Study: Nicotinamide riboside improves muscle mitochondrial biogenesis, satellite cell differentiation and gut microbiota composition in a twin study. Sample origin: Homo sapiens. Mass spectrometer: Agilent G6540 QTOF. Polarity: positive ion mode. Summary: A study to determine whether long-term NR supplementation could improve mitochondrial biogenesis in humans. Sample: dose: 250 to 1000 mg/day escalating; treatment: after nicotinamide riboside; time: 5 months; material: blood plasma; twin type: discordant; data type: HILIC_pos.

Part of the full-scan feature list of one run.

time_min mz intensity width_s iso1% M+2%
4.53 114.056 8.8e2 20 - -
4.53 469.437 7.7e2 3 - -
4.53 541.452 5.7e2 10 - -
4.53 202.180 5.1e2 18 - -
4.53 424.199 4.6e2 4 - -
4.53 352.319 4.5e2 6 - -
4.53 214.181 4.4e2 13 - -
4.53 754.617 4.4e2 12 - -
4.53 495.236 4.1e2 3 - -
4.54 781.638 7.2e2 11 49 -
4.54 111.091 5.9e2 12 - -
4.54 257.223 5.6e2 27 - -
4.54 172.956 5.1e2 8 - -
4.55 168.123 1.0e3 9 - -
4.55 127.085 5.1e2 11 - -
4.55 392.283 4.9e2 6 - -
4.55 125.986 4.4e2 5 - -
4.56 208.167 6.1e2 5 - -
4.56 185.164 5.9e2 7 - -
4.56 130.087 5.6e2 6 - -
4.56 90.935 5.2e2 15 - -
4.56 422.348 4.0e2 12 - -
4.57 227.174 1.0e3 7 - -
4.57 180.050 7.0e2 12 - -
4.58 105.954 1.2e3 23 - -
4.58 193.143 8.7e2 31 - -
4.58 109.076 5.2e2 11 - -
4.58 497.427 4.6e2 6 - -
4.58 310.145 4.4e2 4 - -
4.58 440.379 4.3e2 12 - -
4.58 152.071 4.1e2 6 - -
4.59 295.209 5.7e2 7 - -
4.59 708.499 5.6e2 16 - -
4.59 283.178 4.5e2 4 - -
4.59 266.107 4.3e2 9 - -
4.60 158.068 1.8e3 16 - -
4.60 512.415 1.3e3 9 - -
4.60 156.112 7.4e2 13 - -
4.60 174.125 6.6e2 17 - -
4.60 223.217 4.5e2 5 - -
4.60 309.230 4.2e2 5 - -
4.61 546.485 6.8e2 9 - -
4.61 158.153 5.7e2 8 - -
4.61 130.050 5.2e2 3 - -
4.61 322.286 4.6e2 6 - -
4.61 62.929 4.0e2 7 - -
4.62 391.284 1.6e3 34 33 -
4.62 224.129 1.2e3 15 - -
4.62 142.097 8.6e2 13 - -
4.62 181.135 4.9e2 9 - -
4.62 155.118 4.8e2 21 - -
4.62 428.385 4.8e2 6 - -
4.62 142.122 4.0e2 7 - -
4.63 382.379 1.3e3 8 - -
4.63 222.113 9.8e2 7 - -
4.63 391.342 4.9e2 18 - -
4.63 150.112 4.8e2 5 - -
4.63 178.088 4.7e2 5 - -
4.63 226.177 4.4e2 4 - -
4.64 182.985 6.9e2 7 - -
4.64 157.132 6.7e2 8 - -
4.64 241.155 5.8e2 9 - -
4.64 702.537 5.7e2 13 - -
4.64 162.125 5.3e2 5 - -
4.64 225.129 4.6e2 6 - -
4.65 285.298 5.1e2 16 - -
4.65 311.316 5.1e2 4 - -
4.66 80.948 7.3e2 2 - -
4.66 237.232 5.9e2 6 - -
4.67 685.435 4.5e2 3 - -
4.68 215.125 4.8e2 15 - -
4.69 399.307 1.2e3 9 - -
4.69 1043.798 9.2e2 10 - -
4.69 457.348 8.8e2 7 - -
4.69 1451.721 7.1e2 9 - -
4.69 804.842 6.0e2 8 - -
4.69 941.322 5.9e2 7 - -
4.69 1213.267 5.8e2 7 - -
4.69 273.167 4.8e2 3 - -
4.69 772.850 4.8e2 9 - -
4.70 1586.692 2.0e3 9 - -
4.70 1280.748 1.1e3 8 - -
4.70 668.866 4.7e2 5 - -
4.71 385.291 7.0e2 10 - -
4.71 736.855 5.7e2 8 - -
4.71 400.310 5.5e2 6 - -
4.71 975.304 5.2e2 9 165 -
4.71 1009.304 5.0e2 7 - -
4.71 1587.201 4.9e2 7 - -
4.72 304.100 1.4e3 4 - -
4.72 872.827 1.1e3 7 - -
4.72 1348.738 1.0e3 7 - -
4.72 166.086 8.1e2 4 - -
4.72 65.606 4.2e2 5 - -
4.73 140.068 1.8e3 13 - -
4.73 487.359 8.6e2 7 - -
4.73 429.316 8.2e2 7 - -
4.73 1179.774 8.0e2 9 - -
4.73 413.321 7.9e2 8 - -
4.73 771.854 7.6e2 11 - -
